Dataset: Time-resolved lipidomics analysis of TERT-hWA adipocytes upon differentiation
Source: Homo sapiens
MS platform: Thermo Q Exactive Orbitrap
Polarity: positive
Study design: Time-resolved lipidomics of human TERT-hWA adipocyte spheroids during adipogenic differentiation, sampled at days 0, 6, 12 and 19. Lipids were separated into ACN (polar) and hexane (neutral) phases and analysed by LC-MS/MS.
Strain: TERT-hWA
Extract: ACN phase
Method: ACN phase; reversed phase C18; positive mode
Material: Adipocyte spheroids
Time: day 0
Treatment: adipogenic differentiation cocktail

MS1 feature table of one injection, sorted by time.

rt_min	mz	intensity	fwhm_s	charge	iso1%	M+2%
2.47	720.4902	1.0e5	11	-	-	-
2.47	530.4058	7.5e4	11	-	-	-
2.47	429.3191	6.7e4	11	-	-	-
2.47	470.3511	6.5e4	35	-	-	-
2.47	362.8534	4.9e4	251	-	-	-
2.47	454.3745	4.3e4	16	-	-	-
2.47	334.2953	3.6e4	32	-	-	-
2.47	366.2641	2.7e4	35	-	-	-
2.47	261.1100	2.2e4	24	-	-	-
2.47	432.8379	2.0e4	27	-	-	-
2.51	584.4377	8.2e4	8	-	-	-
2.51	480.3539	7.7e4	150	-	-	-
2.51	356.9098	7.4e4	286	-	-	-
2.51	790.5896	5.1e4	40	-	-	-
2.51	412.3063	4.5e4	21	-	-	-
2.51	446.8264	3.5e4	128	-	-	-
2.51	322.2730	2.9e4	16	-	-	-
2.51	747.5667	2.7e4	32	-	-	-
2.51	514.8145	2.4e4	82	-	-	-
2.55	495.0663	1.5e5	8	-	-	-
2.55	304.8946	1.3e5	275	-	-	-
2.55	409.3722	1.0e5	16	-	-	-
2.55	520.3409	9.0e4	16	-	-	-
2.55	309.2042	5.4e4	27	-	-	-
2.55	430.8411	5.4e4	278	-	-	-
2.55	356.3890	5.3e4	24	-	-	-
2.55	432.7987	3.1e4	192	-	-	-
2.55	293.2477	2.9e4	32	-	-	-
2.55	308.2072	2.2e4	53	-	-	-
2.60	540.4116	1.1e5	11	-	-	-
2.60	376.3426	7.6e4	19	-	-	-
2.60	397.2944	6.1e4	11	-	-	-
2.60	368.2800	6.0e4	16	-	-	-
2.60	340.2486	5.6e4	19	-	-	-
2.60	291.2319	4.0e4	59	-	-	-
2.60	273.2245	3.1e4	19	-	-	-
2.60	504.7844	2.3e4	69	-	-	-
2.60	283.8902	2.1e4	27	-	-	-
2.60	426.8017	2.0e4	67	-	-	-
2.64	290.8668	1.5e5	518	-	-	-
2.64	385.1785	8.0e4	24	-	-	-
2.64	341.2665	6.3e4	11	-	-	-
2.64	366.3219	3.6e4	45	-	-	-
2.64	453.1664	3.4e4	19	-	-	-
2.64	306.2643	2.6e4	21	-	-	-
2.64	443.1375	2.2e4	19	-	-	-
2.69	496.3851	1.4e5	11	-	-	-
2.69	380.2800	9.7e4	13	-	-	-
2.69	746.5633	6.5e4	45	-	-	-
2.69	352.2485	6.2e4	13	-	-	-
2.69	375.2509	5.1e4	11	-	-	-
2.69	339.2146	4.8e4	11	-	-	-
2.69	378.8386	3.6e4	168	-	-	-
2.69	285.2427	3.2e4	88	-	-	-
2.69	382.8375	2.7e4	101	-	-	-
2.69	276.1810	1.8e4	24	-	-	-
2.69	302.2694	1.8e4	24	-	-	-
2.73	354.3006	1.5e5	13	-	-	-
2.73	326.2693	1.5e5	13	-	-	-
2.73	560.4165	2.5e4	13	-	-	-
2.73	330.2281	2.4e4	48	-	-	-
2.73	284.2223	2.0e4	24	-	-	-
2.78	452.3586	1.5e5	13	-	-	-
2.78	306.8520	1.1e5	259	-	-	-
2.78	450.3218	9.4e4	152	-	-	-
2.78	342.3006	8.0e4	166	-	-	-
2.78	517.3898	7.9e4	11	-	-	-
2.78	298.3472	4.2e4	189	-	-	-
2.78	703.5404	3.0e4	56	-	-	-
2.78	311.2949	2.5e4	13	-	-	-
2.82	532.3523	1.4e5	8	-	-	-
2.82	576.3786	1.4e5	8	-	-	-
2.82	488.3259	1.3e5	8	-	-	-
2.82	515.3847	6.0e4	13	-	-	-
2.82	659.5140	5.1e4	72	-	-	-
2.82	516.3894	4.5e4	19	-	-	-
2.82	344.2801	2.3e4	19	-	-	-
2.82	538.8004	2.1e4	19	-	-	-
2.86	452.3377	1.1e5	109	1	32	-
2.86	508.3417	4.9e4	13	-	-	-
2.86	482.8561	3.3e4	195	-	-	-
2.86	472.3643	3.1e4	16	-	-	-
2.86	355.3688	2.8e4	11	-	-	-
2.86	305.2457	1.8e4	19	-	-	-
2.91	418.3535	4.9e4	11	-	-	-
2.91	395.2771	3.1e4	11	-	-	-
2.91	688.7639	2.0e4	13	-	-	-
2.91	604.7909	1.8e4	19	-	-	-
2.95	378.3007	5.5e4	13	-	-	-
2.95	380.1990	4.9e4	104	-	-	-
2.95	385.1541	3.9e4	64	-	-	-
2.95	436.3637	3.7e4	11	-	-	-
2.95	252.0504	3.5e4	16	-	-	-
2.95	364.1757	3.3e4	21	-	-	-
2.95	428.3378	3.0e4	16	-	-	-
2.95	619.4454	3.0e4	11	-	-	-
2.95	287.1546	2.7e4	99	-	-	-
2.95	462.1474	2.5e4	109	-	-	-
2.95	446.8881	2.4e4	29	-	-	-
2.95	412.3426	2.3e4	11	-	-	-
2.95	554.7860	2.2e4	37	-	-	-
3.00	400.3426	1.0e5	16	-	-	-
3.00	394.3174	7.5e4	11	-	-	-
3.00	422.3481	4.3e4	91	-	-	-
3.00	321.2410	2.6e4	27	-	-	-
3.00	550.8439	2.5e4	88	-	-	-
3.00	290.1348	2.0e4	16	-	-	-
3.04	372.3475	5.2e4	13	-	-	-
3.04	566.8139	3.0e4	82	-	-	-
3.04	311.1466	2.1e4	21	-	-	-
3.09	399.3585	1.5e5	11	-	-	-
3.09	430.3168	1.2e5	8	-	-	-
3.09	392.3373	6.3e4	19	-	-	-
3.09	372.2900	3.7e4	11	-	-	-
3.09	318.2428	1.9e4	19	-	-	-
3.13	440.8698	8.0e4	304	-	-	-
3.13	536.8032	2.4e4	72	-	-	-
3.17	407.3366	8.3e4	8	-	-	-
3.17	401.2326	5.5e4	16	-	-	-
3.17	272.1495	2.5e4	61	-	-	-
3.17	284.2070	2.2e4	37	-	-	-
3.17	321.2059	2.2e4	11	-	-	-
3.17	431.9178	2.2e4	21	-	-	-
3.22	394.2958	2.9e4	13	-	-	-
3.22	340.2119	2.6e4	120	-	-	-
3.26	329.2451	1.1e5	16	-	-	-
3.26	320.2797	1.0e5	13	-	-	-
3.26	376.3188	8.0e4	13	-	-	-
3.26	348.3109	5.5e4	24	-	-	-
3.26	360.3628	4.2e4	11	-	-	-
3.26	313.2139	2.7e4	19	-	-	-
3.26	540.4128	2.6e4	29	-	-	-
3.31	328.3576	1.5e5	214	1	30	-
3.31	518.3229	9.4e4	16	-	-	-
3.31	702.5372	7.8e4	69	-	-	-
3.31	399.3946	6.9e4	11	-	-	-
3.31	336.3260	5.7e4	13	-	-	-
3.31	430.2654	3.6e4	64	-	-	-
3.31	366.8073	2.3e4	123	-	-	-
3.31	260.1495	2.1e4	21	-	-	-
3.35	516.3907	1.0e5	13	-	-	-
3.35	567.3559	1.0e5	14	-	-	-
3.35	755.3433	7.2e4	11	-	-	-
3.35	528.4368	3.5e4	21	-	-	-
3.35	288.2535	3.1e4	32	-	-	-
3.35	451.3253	2.9e4	93	-	-	-
3.35	358.2953	2.7e4	16	-	-	-
3.35	295.9569	2.6e4	123	-	-	-
3.39	550.3756	1.2e5	14	-	-	-
3.39	687.3571	1.1e5	11	-	-	-
3.39	527.3869	8.3e4	16	-	-	-
3.39	397.3793	7.8e4	14	-	-	-
3.39	609.3405	7.3e4	14	-	-	-
3.39	374.3035	7.1e4	11	-	-	-
3.39	671.3303	6.3e4	11	-	-	-
3.39	544.3371	6.2e4	16	-	-	-
3.39	432.3692	5.5e4	24	-	-	-
3.39	677.3279	4.4e4	11	-	-	-
3.39	280.2122	3.5e4	219	-	-	-
3.39	745.3152	3.4e4	11	-	-	-
3.39	273.2213	3.3e4	40	-	-	-
3.39	332.2433	2.8e4	88	-	-	-
3.39	564.8145	2.8e4	48	-	-	-
3.39	510.4373	2.5e4	21	-	-	-
3.39	283.1903	2.3e4	29	-	-	-
3.39	385.8733	2.1e4	48	-	-	-
3.44	483.4092	1.4e5	88	-	-	-
3.44	409.2930	5.8e4	13	-	-	-
3.44	355.2815	4.9e4	53	-	-	-
3.44	390.2855	4.5e4	14	-	-	-
3.44	252.0504	2.9e4	40	-	-	-
3.44	323.1902	2.7e4	67	-	-	-
3.44	268.1546	2.3e4	35	-	-	-
3.44	430.8542	2.1e4	56	-	-	-
3.48	486.3463	1.5e5	11	-	-	-
3.48	480.3092	1.1e5	19	-	-	-
3.48	571.4617	9.2e4	104	-	-	-
3.48	418.3164	5.4e4	14	-	-	-
3.48	466.4111	5.2e4	46	-	-	-
3.48	342.3370	3.0e4	48	-	-	-
3.48	308.2072	2.6e4	53	-	-	-
3.48	538.7999	2.4e4	40	-	-	-
3.48	500.7864	2.4e4	56	-	-	-
3.48	557.4141	2.3e4	24	-	-	-
3.53	472.3637	1.5e5	11	-	-	-
3.53	448.3636	7.5e4	8	-	-	-
3.53	254.2481	3.6e4	21	-	-	-
3.58	601.3355	1.5e5	8	-	-	-
3.58	466.3748	3.5e4	16	-	-	-
3.58	301.2934	2.7e4	16	-	-	-
3.58	356.3161	2.7e4	24	-	-	-
3.58	457.2337	2.6e4	72	-	-	-
3.58	251.1644	2.4e4	27	-	-	-
3.58	400.2335	2.1e4	22	-	-	-
3.62	422.3846	1.2e5	61	1	26	-
3.62	637.3055	1.2e5	11	-	-	-
3.62	377.3264	6.7e4	96	-	-	-
3.62	614.3324	6.5e4	13	-	-	-
3.66	517.2956	1.5e5	11	-	-	-
3.66	526.3151	7.6e4	11	-	-	-
3.66	411.1724	4.4e4	155	-	-	-
3.66	427.2459	3.3e4	85	-	-	-
3.71	428.3376	1.1e5	13	-	-	-
3.71	804.6055	1.1e5	11	-	-	-
3.71	456.2304	9.7e4	160	-	-	-
3.71	539.3197	4.3e4	11	-	-	-
3.71	252.1808	3.0e4	38	-	-	-
3.71	393.2867	2.3e4	24	-	-	-
3.80	760.5790	1.5e5	8	-	-	-
3.80	480.3463	5.8e4	11	-	-	-
3.80	666.4351	4.2e4	11	-	-	-
3.80	405.2643	2.7e4	85	-	-	-
3.84	251.1276	2.8e4	125	-	-	-
3.84	644.8326	2.4e4	93	-	-	-
3.89	372.8822	9.1e4	312	-	-	-
3.89	356.3527	5.0e4	192	-	-	-
3.93	524.3751	1.0e5	11	-	-	-
3.93	510.3550	9.2e4	19	-	-	-
3.93	438.2985	7.3e4	11	-	-	-
3.93	539.0505	6.9e4	11	3	94	-
3.93	374.8394	4.5e4	365	-	-	-
3.93	482.3615	4.1e4	19	-	-	-
3.93	334.8371	2.5e4	32	-	-	-
3.98	384.3114	7.7e4	11	-	-	-
3.98	508.8575	6.2e4	257	-	-	-
3.98	344.3164	5.1e4	59	-	-	-
3.98	498.8274	4.0e4	200	-	-	-
3.98	401.4106	3.5e4	38	-	-	-
3.98	332.8401	3.0e4	24	-	-	-
3.98	318.1662	2.5e4	24	-	-	-
3.98	364.1756	2.5e4	35	-	-	-
4.02	404.2791	1.5e5	13	-	-	-
4.02	755.5322	9.8e4	11	-	-	-
4.02	404.2652	8.4e4	13	-	-	-
4.02	415.1865	6.3e4	502	-	-	-
4.02	259.2056	5.7e4	160	-	-	-
4.02	388.2546	4.0e4	99	-	-	-
4.02	418.8100	3.8e4	267	-	-	-
4.02	442.8276	3.3e4	144	-	-	-
4.02	306.1915	3.0e4	118	-	-	-
4.02	457.2773	2.9e4	16	-	-	-
4.02	311.2948	2.9e4	40	-	-	-
4.02	284.2224	2.4e4	27	-	-	-
4.06	447.2491	1.3e5	13	-	-	-
4.06	373.2380	1.2e5	11	-	-	-
4.06	425.2672	1.1e5	13	-	-	-
4.06	480.3534	7.3e4	96	-	-	-
4.06	299.2583	5.1e4	43	-	-	-
4.06	334.2952	3.7e4	96	-	-	-
4.06	554.7853	3.2e4	32	-	-	-
4.06	560.8727	3.1e4	147	-	-	-
4.06	408.2600	2.8e4	37	-	-	-
4.06	284.2073	2.6e4	19	-	-	-
4.06	331.2033	2.3e4	21	-	-	-
4.16	369.3844	5.8e4	14	-	-	-
4.16	376.2335	3.1e4	141	-	-	-
4.16	566.8149	2.9e4	48	-	-	-
4.16	838.8391	2.5e4	22	-	-	-
4.20	424.8975	6.0e4	323	-	-	-
4.20	301.2934	3.7e4	22	-	-	-
4.24	389.2092	1.3e5	16	1	29	-
4.24	275.2374	2.9e4	67	-	-	-
4.24	356.3891	2.6e4	21	-	-	-
4.29	428.3742	5.8e4	16	-	-	-
4.29	378.3346	3.2e4	83	-	-	-
4.29	309.2041	2.8e4	29	-	-	-
4.29	427.8472	2.7e4	19	-	-	-
4.33	376.3190	6.1e4	13	-	-	-
4.33	354.3369	5.9e4	16	-	-	-
4.33	399.3949	5.5e4	22	-	-	-
4.33	326.3057	5.3e4	11	-	-	-
4.33	285.1313	2.5e4	24	-	-	-
4.38	358.3319	8.7e4	78	-	-	-
4.38	457.3297	7.5e4	11	-	-	-
4.42	385.3791	8.7e4	13	-	-	-
4.42	427.3900	8.3e4	11	-	-	-
4.42	330.3005	5.5e4	176	-	-	-
4.42	335.2558	2.8e4	29	-	-	-
4.42	267.1588	2.6e4	32	-	-	-
4.42	430.2653	2.4e4	19	-	-	-
4.42	399.1786	2.4e4	19	-	-	-
4.42	392.2657	2.1e4	13	-	-	-
4.47	650.4420	7.8e4	13	-	-	-
4.47	441.3006	6.7e4	16	-	-	-
4.47	390.2492	3.1e4	171	-	-	-
4.47	308.2072	2.7e4	30	-	-	-
4.47	709.8249	2.7e4	11	-	-	-
4.47	688.5215	2.4e4	32	-	-	-
4.51	1052.7683	1.2e5	8	-	-	-
4.51	576.8448	4.1e4	302	-	-	-
4.51	385.1543	2.7e4	16	-	-	-
4.51	564.8149	2.6e4	29	-	-	-
4.56	391.3418	8.5e4	16	-	-	-
4.56	282.2795	5.2e4	21	-	-	-
4.56	276.2173	3.3e4	48	-	-	-
4.60	1008.7424	1.5e5	11	-	-	-
4.60	550.3880	3.8e4	11	-	-	-
4.64	552.4035	5.9e4	13	-	-	-
4.64	620.7760	3.4e4	208	-	-	-
4.64	420.2600	2.8e4	27	-	-	-
4.69	347.3159	1.2e5	11	-	-	-
4.69	385.2353	8.4e4	96	-	-	-
4.69	546.3547	6.6e4	13	-	-	-
4.69	486.3588	2.9e4	37	-	-	-
4.69	314.2328	2.7e4	16	-	-	-
4.74	482.3251	1.6e5	13	-	-	-
4.74	422.3041	3.0e4	43	-	-	-
4.78	386.3265	1.5e5	8	-	-	-
4.78	409.3134	9.9e4	16	-	-	-
4.78	353.2665	7.6e4	11	-	-	-
4.78	486.7979	3.2e4	232	-	-	-
4.78	293.1732	3.0e4	69	-	-	-
4.82	577.7450	1.4e5	11	-	-	-
4.82	389.2093	9.6e4	11	-	-	-
4.82	325.2715	8.2e4	16	-	-	-
4.82	252.1812	3.3e4	29	-	-	-
4.82	752.7912	2.7e4	40	-	-	-
4.82	323.1896	2.4e4	13	-	-	-
4.87	563.0693	1.1e5	11	3	120	-
4.87	307.8571	4.0e4	184	-	-	-
4.87	694.8336	3.7e4	48	-	-	-
4.87	688.7635	3.6e4	51	-	-	-
4.87	309.2833	2.8e4	24	-	-	-
4.87	329.1575	2.7e4	40	-	-	-
4.91	814.0751	9.3e4	8	-	-	-
4.91	450.3797	4.8e4	75	-	-	-
4.91	488.3744	3.9e4	48	-	-	-
4.91	436.3668	3.7e4	21	-	-	-
4.96	363.2531	1.5e5	110	-	-	-
4.96	385.3510	4.7e4	85	-	-	-
4.96	430.4095	4.4e4	61	-	-	-
4.96	911.5284	3.3e4	40	-	-	-
5.00	299.2582	3.3e4	45	-	-	-
5.00	955.4977	3.2e4	19	-	-	-
5.05	504.3682	1.5e5	8	-	-	-
5.05	359.2542	6.2e4	495	-	-	-
5.05	370.1290	3.9e4	224	-	-	-
5.09	429.4057	1.4e5	93	-	-	-
5.09	356.2795	1.2e5	120	-	-	-
5.09	927.5026	6.2e4	40	-	-	-
5.09	309.2041	3.9e4	29	-	-	-
5.09	265.1799	2.5e4	34	-	-	-
5.13	406.2440	2.7e4	19	-	-	-
5.18	340.3940	1.2e5	21	1	32	-
5.18	906.5732	4.2e4	29	-	-	-
5.22	473.3823	7.1e4	88	-	-	-
5.22	377.2690	6.5e4	107	-	-	-
5.22	444.3236	5.8e4	61	-	-	-
5.22	928.5059	4.5e4	26	-	-	-
5.22	365.2664	3.9e4	13	-	-	-
5.22	390.2490	3.2e4	35	-	-	-
5.22	606.7876	3.0e4	18	-	-	-
5.22	326.2539	3.0e4	32	-	-	-
5.22	285.1312	2.8e4	13	-	-	-
5.26	466.3295	1.4e5	11	-	-	-
5.26	317.3052	1.4e5	69	-	-	-
5.26	406.3522	4.9e4	118	-	-	-
5.26	538.8002	3.6e4	45	-	-	-
5.26	564.8143	3.2e4	43	-	-	-
5.26	280.0969	3.2e4	11	-	-	-
5.31	362.3631	7.8e4	99	-	-	-
5.31	339.2877	4.6e4	80	-	-	-
5.36	371.1013	6.7e4	57	-	-	-
5.36	399.2511	5.7e4	150	-	-	-
5.36	399.2664	4.4e4	27	-	-	-
5.36	276.2171	3.4e4	24	-	-	-
5.36	654.3326	3.3e4	29	-	-	-
5.40	379.2822	5.2e4	107	-	-	-
5.40	273.1389	3.9e4	221	-	-	-
5.44	611.3711	1.4e5	11	-	-	-
5.44	436.3671	5.6e4	19	-	-	-
5.44	413.2895	4.6e4	54	-	-	-
5.44	334.1861	3.5e4	24	-	-	-
5.44	329.1573	3.3e4	21	-	-	-
5.44	480.3900	3.2e4	32	-	-	-
5.44	682.3636	2.9e4	19	-	-	-
5.49	819.5173	5.0e4	43	-	-	-
5.49	709.8250	4.3e4	45	-	-	-
5.49	694.8324	4.1e4	29	-	-	-
5.49	323.1897	2.9e4	49	-	-	-
5.53	328.3210	1.5e5	16	-	-	-
5.53	698.7923	5.7e4	371	-	-	-
5.53	462.1469	4.5e4	150	-	-	-
5.58	416.8130	5.4e4	464	-	-	-
5.58	276.1194	5.1e4	946	-	-	-
5.58	766.7790	5.1e4	304	-	-	-
5.58	428.8388	4.9e4	478	-	-	-
5.58	261.1487	4.5e4	61	-	-	-
5.58	310.9131	4.5e4	334	-	-	-
5.58	496.8268	4.5e4	256	-	-	-
5.58	357.3002	4.0e4	59	-	-	-
5.58	260.1494	3.3e4	37	-	-	-
5.58	311.2946	2.9e4	19	-	-	-
5.62	391.2635	1.0e5	61	1	40	-
5.62	473.3221	6.3e4	80	-	-	-
5.62	604.7899	3.9e4	30	-	-	-
5.62	298.3470	2.7e4	19	-	-	-
5.67	413.2380	8.3e4	69	-	-	-
5.67	478.3531	8.1e4	64	-	-	-
5.67	413.2953	5.7e4	78	-	-	-
